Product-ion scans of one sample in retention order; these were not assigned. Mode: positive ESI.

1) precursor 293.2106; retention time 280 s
293.209 1.00 / 95.049 0.52 / 151.112 0.41 / 275.201 0.25 / 95.085 0.23 / 163.112 0.22 / 81.070 0.21 / 107.085 0.20 / 93.070 0.20 / 67.055 0.19

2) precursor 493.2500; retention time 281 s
465.253 1.00 / 447.242 0.53 / 429.229 0.19 / 91.914 0.06 / 333.181 0.05 / 233.757 0.05 / 206.257 0.05 / 105.019 0.05 / 210.194 0.04 / 186.845 0.04

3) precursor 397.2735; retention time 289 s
159.117 1.00 / 397.270 0.72 / 173.133 0.30 / 161.132 0.23 / 105.070 0.19 / 107.086 0.17 / 131.085 0.09 / 147.117 0.09 / 145.102 0.08 / 119.085 0.08

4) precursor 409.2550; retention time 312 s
409.257 1.00 / 159.116 0.12 / 81.070 0.09 / 324.169 0.08 / 121.101 0.08 / 95.085 0.08 / 244.257 0.07 / 123.117 0.07 / 189.163 0.07 / 173.133 0.07

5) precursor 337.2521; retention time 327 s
337.250 1.00 / 319.243 0.43 / 209.133 0.33 / 145.101 0.22 / 309.257 0.21 / 255.174 0.19 / 95.086 0.18 / 227.143 0.17 / 81.070 0.17 / 211.148 0.08

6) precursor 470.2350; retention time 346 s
429.209 1.00 / 411.198 0.62 / 335.147 0.10 / 447.219 0.09 / 409.184 0.09 / 430.210 0.05 / 427.195 0.05 / 307.113 0.05 / 407.166 0.04 / 412.199 0.03

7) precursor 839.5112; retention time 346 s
411.198 1.00 / 429.209 0.88 / 409.184 0.20 / 427.193 0.09 / 794.259 0.06 / 489.881 0.06 / 91.977 0.05 / 230.957 0.05 / 111.143 0.04 / 66.986 0.04

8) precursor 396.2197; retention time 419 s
337.182 1.00 / 355.194 0.58 / 335.167 0.28 / 338.186 0.08 / 356.196 0.05 / 378.208 0.04 / 353.174 0.04 / 215.058 0.03 / 333.150 0.03

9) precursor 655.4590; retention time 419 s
337.182 1.00 / 355.193 0.54 / 335.167 0.19 / 338.186 0.09 / 373.204 0.04

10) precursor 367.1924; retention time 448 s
367.194 1.00 / 72.937 0.13 / 335.168 0.12 / 104.963 0.12 / 55.946 0.06 / 64.886 0.06 / 55.005 0.05

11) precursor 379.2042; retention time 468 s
315.161 1.00 / 333.173 0.50 / 295.136 0.38 / 313.144 0.20 / 293.120 0.15 / 297.150 0.11 / 351.182 0.05 / 316.166 0.03 / 232.206 0.03 / 338.181 0.03

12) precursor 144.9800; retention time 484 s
121.966 1.00 / 62.929 0.20 / 103.956 0.15 / 144.982 0.03

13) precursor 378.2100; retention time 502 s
337.182 1.00 / 355.193 0.91 / 335.166 0.44 / 333.149 0.13 / 356.198 0.05 / 353.175 0.04 / 378.207 0.03 / 168.927 0.03 / 105.130 0.02 / 254.253 0.02

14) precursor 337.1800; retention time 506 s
337.182 1.00 / 335.166 0.60 / 72.937 0.11 / 331.222 0.06 / 70.978 0.05 / 135.062 0.05 / 50.977 0.04

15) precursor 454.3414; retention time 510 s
454.342 1.00 / 172.050 0.17 / 305.281 0.10 / 366.928 0.02 / 213.089 0.02 / 250.733 0.02 / 57.043 0.01 / 54.910 0.01

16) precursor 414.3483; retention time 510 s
151.075 1.00 / 414.349 0.78 / 191.107 0.31 / 150.068 0.29 / 152.082 0.13 / 177.091 0.04 / 95.085 0.04 / 165.091 0.03 / 173.864 0.03 / 313.189 0.03

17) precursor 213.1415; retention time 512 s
149.940 1.00 / 213.142 0.85 / 131.930 0.46 / 145.043 0.39 / 195.131 0.25 / 129.048 0.08 / 147.022 0.07 / 126.939 0.07 / 131.938 0.06 / 155.903 0.06

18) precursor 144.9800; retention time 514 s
121.966 1.00 / 62.929 0.20 / 103.956 0.17 / 144.982 0.03

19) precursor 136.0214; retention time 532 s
136.022 1.00 / 94.900 0.06 / 109.076 0.05 / 118.967 0.01 / 107.085 0.01

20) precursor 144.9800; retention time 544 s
121.966 1.00 / 62.929 0.18 / 103.956 0.16 / 144.982 0.03

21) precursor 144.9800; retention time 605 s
121.966 1.00 / 62.930 0.19 / 103.955 0.14

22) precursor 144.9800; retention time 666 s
121.966 1.00 / 62.929 0.19 / 103.956 0.13 / 144.982 0.02

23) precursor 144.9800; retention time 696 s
121.966 1.00 / 62.929 0.18 / 103.956 0.13 / 144.982 0.03

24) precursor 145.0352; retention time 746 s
122.019 1.00 / 121.966 0.56 / 84.960 0.11 / 103.955 0.10 / 62.930 0.09 / 97.008 0.07 / 126.956 0.03 / 140.029 0.03 / 104.009 0.03 / 78.997 0.02

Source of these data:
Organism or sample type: Mus musculus
Acquired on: Q Exactive
Method: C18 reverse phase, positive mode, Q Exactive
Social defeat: SD
Treatment: vehicle (borate-buffered saline)
Setting: chronic disruption of rhythms
Strain: C57BL/6N
Latitude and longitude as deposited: 40.10 N, 107.25 W
Material: feces
Time: day -1
Study: ONR Primary - Stool
Accession: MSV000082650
